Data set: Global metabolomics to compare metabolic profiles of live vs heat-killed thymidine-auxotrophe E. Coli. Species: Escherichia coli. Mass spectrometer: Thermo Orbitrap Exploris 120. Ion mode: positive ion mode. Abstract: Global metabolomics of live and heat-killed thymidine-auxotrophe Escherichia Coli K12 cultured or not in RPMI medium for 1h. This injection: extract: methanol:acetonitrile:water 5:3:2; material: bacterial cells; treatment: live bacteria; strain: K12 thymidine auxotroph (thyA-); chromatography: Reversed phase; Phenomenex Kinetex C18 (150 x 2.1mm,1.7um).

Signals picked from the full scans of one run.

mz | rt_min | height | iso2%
90.507 | 1.40 | 2.4e5 | -
181.996 | 1.40 | 7.5e4 | -
68.993 | 1.41 | 2.7e5 | -
120.037 | 1.41 | 3.7e4 | -
98.016 | 1.41 | 3.2e4 | -
202.078 | 1.41 | 9.7e5 | -
159.969 | 1.41 | 8.9e5 | -
176.972 | 1.41 | 3.0e5 | -
184.986 | 1.41 | 2.6e5 | -
110.542 | 1.41 | 6.3e4 | -
101.011 | 1.42 | 4.7e4 | -
90.507 | 1.42 | 2.2e5 | -
199.988 | 1.42 | 2.0e5 | -
115.964 | 1.42 | 9.7e4 | -
119.029 | 1.42 | 5.0e4 | -
143.959 | 1.43 | 3.8e4 | -
182.962 | 1.43 | 7.7e4 | -
120.037 | 1.43 | 3.5e4 | -
83.038 | 1.44 | 5.9e4 | -
172.956 | 1.44 | 2.5e5 | -
219.047 | 1.45 | 9.0e4 | -
224.076 | 1.45 | 6.0e4 | -
181.996 | 1.46 | 7.3e4 | -
82.065 | 1.46 | 3.4e4 | -
120.037 | 1.46 | 3.3e4 | -
236.939 | 1.47 | 4.2e4 | -
73.532 | 1.48 | 1.0e5 | -
101.012 | 1.48 | 4.3e4 | -
131.974 | 1.48 | 4.3e5 | -
181.996 | 1.48 | 8.4e4 | -
117.530 | 1.48 | 4.7e4 | -
143.959 | 1.49 | 4.0e4 | -
249.957 | 1.49 | 3.7e4 | -
182.029 | 1.49 | 8.9e4 | -
119.030 | 1.50 | 4.5e4 | -
154.990 | 1.50 | 8.9e5 | -
184.986 | 1.51 | 2.4e5 | -
202.078 | 1.52 | 9.6e5 | -
181.996 | 1.52 | 7.8e4 | -
442.428 | 1.52 | 4.2e4 | -
